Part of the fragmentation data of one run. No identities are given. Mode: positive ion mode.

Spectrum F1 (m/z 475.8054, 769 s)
M/Z,Rel. Int.
89.058,985
121.066,774
149.095,506
232.132,577
233.184,619
274.179,408
278.253,436
298.173,380
306.075,520
361.212,408
364.212,436
408.749,675
411.220,999
412.225,422
459.282,985
464.815,915
467.278,380
475.805,520

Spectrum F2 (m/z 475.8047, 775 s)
M/Z,Rel. Int.
113.130,246
121.063,246
133.085,541
177.115,418
232.128,273
254.144,273
277.215,260
278.225,343
408.751,370
411.227,352
459.279,379
464.817,511
465.315,418
467.292,647
467.795,686
468.294,449
473.336,458
475.805,999

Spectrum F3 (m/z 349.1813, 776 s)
M/Z,Rel. Int.
126.066,39
244.885,24
347.131,22
347.173,108
349.183,999

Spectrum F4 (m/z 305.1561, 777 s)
M/Z,Rel. Int.
303.140,150
305.156,999

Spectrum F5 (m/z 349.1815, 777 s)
M/Z,Rel. Int.
262.818,56
267.097,37
288.997,88
318.722,88
347.175,101
349.182,999

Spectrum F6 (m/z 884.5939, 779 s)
M/Z,Rel. Int.
89.057,168
119.046,80
133.084,389
135.078,66
164.112,90
165.087,90
233.191,245
235.013,78
277.211,173
278.221,160
287.154,70
375.202,190
611.350,126
641.338,87
656.942,70
713.439,722
714.445,211
884.592,999

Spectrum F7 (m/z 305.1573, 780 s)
M/Z,Rel. Int.
303.132,100
305.156,999

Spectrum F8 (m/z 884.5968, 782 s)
M/Z,Rel. Int.
89.059,59
103.039,57
133.089,200
147.079,147
155.063,80
157.083,61
165.090,69
177.115,200
233.191,236
271.145,73
347.215,82
542.753,63
641.343,65
713.440,522
714.445,487
715.465,71
867.575,151
884.590,999

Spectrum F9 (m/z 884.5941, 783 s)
M/Z,Rel. Int.
87.046,53
89.065,94
133.086,89
177.115,150
233.188,183
277.215,194
321.246,62
375.208,52
472.850,64
481.250,55
520.491,48
581.370,53
713.289,62
713.446,652
714.450,356
801.500,93
837.502,52
884.589,999

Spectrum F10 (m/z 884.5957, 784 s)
M/Z,Rel. Int.
87.039,67
89.058,187
117.087,122
119.085,65
133.084,63
177.111,102
209.115,79
233.187,126
237.129,67
243.119,85
247.210,65
272.161,67
275.196,63
713.454,816
713.942,57
714.442,277
868.580,92
884.595,999

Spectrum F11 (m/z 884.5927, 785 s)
M/Z,Rel. Int.
87.039,40
89.057,141
121.064,41
133.087,51
173.098,36
175.098,49
177.109,38
193.118,48
233.193,101
259.205,53
670.423,34
713.063,39
713.442,246
714.452,125
715.448,68
867.563,116
868.551,74
884.594,999

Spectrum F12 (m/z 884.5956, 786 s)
M/Z,Rel. Int.
89.058,93
121.064,75
121.077,54
133.083,56
177.114,65
200.108,37
233.190,43
234.194,56
265.167,38
269.249,52
277.213,79
713.441,355
713.520,43
714.446,241
790.024,40
867.573,117
868.567,38
884.595,999

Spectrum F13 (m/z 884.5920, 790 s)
M/Z,Rel. Int.
87.042,101
89.059,111
121.063,191
133.088,90
149.097,77
175.133,85
177.108,132
217.112,119
227.115,80
233.189,126
234.188,124
277.214,294
453.314,108
713.446,999
714.446,418
817.463,83
868.566,142
884.594,973

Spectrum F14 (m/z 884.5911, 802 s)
M/Z,Rel. Int.
89.058,158
114.134,55
121.065,76
133.085,78
177.113,143
191.105,86
233.186,144
272.160,60
275.233,63
277.214,108
287.149,51
300.843,50
463.248,85
713.442,964
714.446,320
715.443,156
867.550,60
884.596,999

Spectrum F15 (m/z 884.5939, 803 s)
M/Z,Rel. Int.
82.031,57
89.060,82
133.086,59
177.111,86
233.186,140
277.214,147
278.217,140
287.154,57
444.728,63
611.337,88
691.444,66
713.445,986
714.452,221
715.444,126
757.459,95
867.558,106
882.629,59
884.592,999

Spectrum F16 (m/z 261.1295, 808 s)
M/Z,Rel. Int.
90.976,135
216.956,54
238.005,93
240.870,60
261.129,999

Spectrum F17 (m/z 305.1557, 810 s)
M/Z,Rel. Int.
129.989,57
157.028,42
163.999,70
301.176,40
303.100,35
303.130,122
305.156,999

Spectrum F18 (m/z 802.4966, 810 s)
M/Z,Rel. Int.
89.057,23
171.064,31
227.125,27
231.116,25
243.118,33
277.069,25
287.149,26
311.290,26
391.189,27
419.225,26
463.248,53
551.294,34
551.329,23
669.425,40
729.412,54
798.551,102
799.543,34
802.501,999

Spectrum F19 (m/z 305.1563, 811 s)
M/Z,Rel. Int.
184.888,62
217.885,38
303.143,119
305.154,999

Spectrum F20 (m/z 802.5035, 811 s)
M/Z,Rel. Int.
121.066,31
133.081,29
171.063,33
199.096,31
215.089,59
257.138,41
271.149,33
287.147,29
375.212,55
419.223,28
479.238,32
551.306,61
567.306,31
669.415,80
670.421,39
798.548,101
799.549,43
802.500,999

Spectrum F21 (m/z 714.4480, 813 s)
M/Z,Rel. Int.
171.060,19
199.093,27
271.152,21
287.147,23
331.172,16
347.164,17
375.196,19
419.226,17
435.226,19
463.248,32
479.252,27
581.360,24
710.487,15
711.455,14
711.505,28
714.447,999

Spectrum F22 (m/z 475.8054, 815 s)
M/Z,Rel. Int.
89.058,526
89.072,472
124.097,405
133.084,513
177.111,999
210.114,500
233.191,878
271.143,364
298.685,526
307.112,391
348.218,810
459.271,837
464.810,580
465.330,419
467.285,837
467.320,459
473.333,472
474.296,675

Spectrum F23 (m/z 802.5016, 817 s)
M/Z,Rel. Int.
155.065,52
171.061,21
262.094,21
287.141,48
315.180,41
375.223,33
391.196,21
463.247,42
479.251,38
523.267,21
567.297,33
669.422,39
670.424,27
729.407,39
737.485,22
798.549,77
799.556,50
802.501,999

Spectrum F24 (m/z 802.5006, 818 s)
M/Z,Rel. Int.
88.047,32
89.058,30
171.063,31
199.094,27
259.112,28
271.159,54
311.290,30
331.167,33
375.200,101
523.269,35
538.714,56
567.294,76
669.437,40
670.435,28
729.399,34
798.543,142
799.545,83
802.500,999

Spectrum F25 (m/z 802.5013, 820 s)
M/Z,Rel. Int.
117.090,28
148.085,20
171.061,19
183.097,37
199.089,42
202.085,19
243.143,18
257.135,20
260.120,19
271.147,43
391.187,22
479.269,20
567.299,24
669.409,28
798.549,86
799.478,22
799.558,44
802.502,999

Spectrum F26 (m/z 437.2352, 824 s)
M/Z,Rel. Int.
85.997,49
132.989,59
199.095,37
363.164,41
392.949,49
434.765,209
435.050,32
435.220,101
435.261,71
437.234,999

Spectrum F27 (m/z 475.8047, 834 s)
M/Z,Rel. Int.
89.056,245
121.061,199
133.083,271
160.122,199
165.084,199
166.089,205
177.113,522
183.104,199
277.219,284
327.198,192
451.230,218
459.280,404
464.814,423
464.845,284
467.290,576
467.790,205
474.291,225
475.802,999

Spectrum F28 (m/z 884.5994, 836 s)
M/Z,Rel. Int.
89.057,166
131.069,83
133.084,315
147.076,188
165.093,60
191.108,62
233.188,306
277.219,140
301.172,64
346.787,66
405.267,71
581.357,92
713.440,427
714.450,182
757.480,90
764.318,62
867.569,94
884.588,999

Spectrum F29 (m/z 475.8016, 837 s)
M/Z,Rel. Int.
87.043,777
89.056,999
113.129,919
121.064,682
166.095,666
177.127,555
208.131,460
232.134,491
276.151,491
304.198,634
326.704,476
408.737,491
409.233,428
411.237,714
459.286,919
460.288,539
464.818,777
465.313,666

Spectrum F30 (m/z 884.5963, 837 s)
M/Z,Rel. Int.
87.042,162
89.061,233
121.066,149
133.082,287
147.078,135
157.086,86
165.096,196
233.189,316
259.212,81
277.214,321
375.188,113
625.387,81
639.392,88
713.442,580
714.448,289
753.043,95
757.469,193
884.596,999

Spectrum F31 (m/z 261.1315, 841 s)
M/Z,Rel. Int.
92.973,63
191.904,63
261.132,999

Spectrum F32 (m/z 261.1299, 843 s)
M/Z,Rel. Int.
90.972,230
261.131,999

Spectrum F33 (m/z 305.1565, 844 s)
M/Z,Rel. Int.
162.906,49
303.154,109
305.156,999

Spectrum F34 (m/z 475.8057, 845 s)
M/Z,Rel. Int.
89.058,319
133.066,355
133.084,680
150.049,282
188.105,376
219.119,290
221.135,304
233.186,565
408.758,340
411.228,999
411.730,319
451.230,413
459.281,253
464.811,297
465.307,362
467.291,282
473.379,253
475.805,347

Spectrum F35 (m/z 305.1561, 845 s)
M/Z,Rel. Int.
91.047,39
162.994,51
303.103,30
303.136,176
305.157,999

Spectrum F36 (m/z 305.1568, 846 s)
M/Z,Rel. Int.
80.948,52
91.053,31
197.973,21
209.091,34
303.133,101
303.186,22
305.158,999

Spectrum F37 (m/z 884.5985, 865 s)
M/Z,Rel. Int.
89.058,134
90.972,100
133.084,508
165.085,140
177.116,114
193.122,137
219.118,98
233.190,421
277.215,229
311.292,100
362.254,106
456.930,92
635.918,92
713.440,371
714.451,237
715.470,98
870.064,95
884.599,999

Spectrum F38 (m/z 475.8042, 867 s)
M/Z,Rel. Int.
89.057,999
113.131,494
133.088,450
134.085,483
165.091,670
166.084,461
188.104,472
221.141,900
233.190,538
277.223,637
408.752,582
411.217,527
412.228,560
459.278,834
465.319,428
467.292,505
473.334,494
475.810,779

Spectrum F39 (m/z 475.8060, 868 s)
M/Z,Rel. Int.
80.946,423
89.059,482
121.066,517
131.072,353
144.079,564
233.196,482
269.858,353
276.171,364
277.216,928
407.202,400
408.748,940
411.233,999
411.761,411
464.811,717
465.309,353
467.285,588
467.798,552
468.299,588

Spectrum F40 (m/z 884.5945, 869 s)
M/Z,Rel. Int.
89.060,284
119.083,52
133.084,242
147.084,57
149.093,65
162.992,65
165.091,73
177.117,89
226.953,71
233.187,370
277.221,110
278.217,76
280.889,52
303.221,58
655.350,87
713.462,155
757.456,67
884.595,999

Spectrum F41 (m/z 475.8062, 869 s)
M/Z,Rel. Int.
89.058,999
150.068,226
177.109,480
188.100,340
233.191,306
375.195,260
400.226,246
408.756,500
409.255,293
411.229,380
447.251,293
459.286,246
465.319,280
467.289,513
468.286,293
472.744,320
472.786,260
475.808,919

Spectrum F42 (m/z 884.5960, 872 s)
M/Z,Rel. Int.
89.059,66
131.067,47
133.088,68
177.114,53
191.107,32
226.953,59
233.194,120
277.210,72
278.218,32
311.293,35
713.451,86
745.475,32
757.450,29
758.481,48
764.925,29
867.614,30
868.581,34
884.594,999

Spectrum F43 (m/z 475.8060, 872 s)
M/Z,Rel. Int.
87.043,341
89.057,923
121.062,809
133.090,822
149.096,405
150.066,367
165.099,341
177.112,797
188.098,417
243.154,379
390.222,468
408.755,480
411.234,999
412.217,379
459.286,594
464.814,341
465.313,341
467.290,771

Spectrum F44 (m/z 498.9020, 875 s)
M/Z,Rel. Int.
89.059,120
90.975,210
133.088,175
158.964,380
177.110,87
188.101,165
226.953,999
290.175,72
294.935,82
304.695,140
362.927,277
433.239,147
433.740,167
489.808,132
495.319,217
495.359,87
496.318,255
497.235,122

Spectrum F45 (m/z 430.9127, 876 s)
M/Z,Rel. Int.
90.978,90
113.137,70
133.088,37
158.961,147
165.091,55
177.112,40
220.089,44
226.906,35
226.950,999
231.185,37
243.104,39
277.229,51
355.204,44
362.925,68
370.980,46
415.255,259
428.239,105
428.742,60

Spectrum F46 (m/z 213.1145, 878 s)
M/Z,Rel. Int.
195.123,110
213.114,999

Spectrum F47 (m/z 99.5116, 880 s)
M/Z,Rel. Int.
87.999,184
89.001,149
97.008,999
98.007,123

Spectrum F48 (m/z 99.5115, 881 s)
M/Z,Rel. Int.
76.918,60
78.997,154
82.996,203
87.005,165
88.004,642
97.008,999

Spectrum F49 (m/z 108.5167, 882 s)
M/Z,Rel. Int.
86.006,192
87.001,999
88.001,109
89.097,205
90.879,173
96.008,359
98.005,179
99.950,102

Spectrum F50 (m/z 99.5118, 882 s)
M/Z,Rel. Int.
77.996,113
86.998,90
88.003,124
88.999,135
90.949,105
96.008,999
97.008,424
98.004,139

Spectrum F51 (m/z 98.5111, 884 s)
M/Z,Rel. Int.
77.996,83
87.003,884
90.945,75
96.008,999
96.971,69
97.007,498

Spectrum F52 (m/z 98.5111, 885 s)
M/Z,Rel. Int.
86.004,113
87.003,476
88.002,292
88.023,159
96.008,999
97.008,159

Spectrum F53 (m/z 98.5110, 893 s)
M/Z,Rel. Int.
77.996,87
86.003,235
87.003,628
87.114,76
88.003,79
88.941,54
88.953,46
90.949,100
96.009,999
97.009,290

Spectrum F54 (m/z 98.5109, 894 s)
M/Z,Rel. Int.
78.999,88
86.005,76
87.003,999
90.010,78
95.011,86
96.008,913
97.009,66

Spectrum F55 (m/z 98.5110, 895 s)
M/Z,Rel. Int.
78.001,81
86.006,46
87.003,999
88.006,89
89.000,70
89.962,36
94.008,38
95.013,48
96.008,809
97.007,49

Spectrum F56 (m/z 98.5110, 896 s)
M/Z,Rel. Int.
77.994,44
86.004,59
87.003,743
88.005,47
89.003,36
90.953,17
95.012,88
96.008,999
96.104,18
97.008,149

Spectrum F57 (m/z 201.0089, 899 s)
M/Z,Rel. Int.
115.975,89
117.946,110
125.956,110
128.950,999
132.974,82
135.941,157
141.955,233
141.981,130
146.958,804
150.972,99
153.956,192
154.948,89
158.964,233
159.968,178
161.023,82
162.977,96
176.970,250
177.954,96

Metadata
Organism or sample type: Citrus sinensis
Mass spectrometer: maXis 4G
Sample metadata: extract: ethanol (100%); material: leaf
Data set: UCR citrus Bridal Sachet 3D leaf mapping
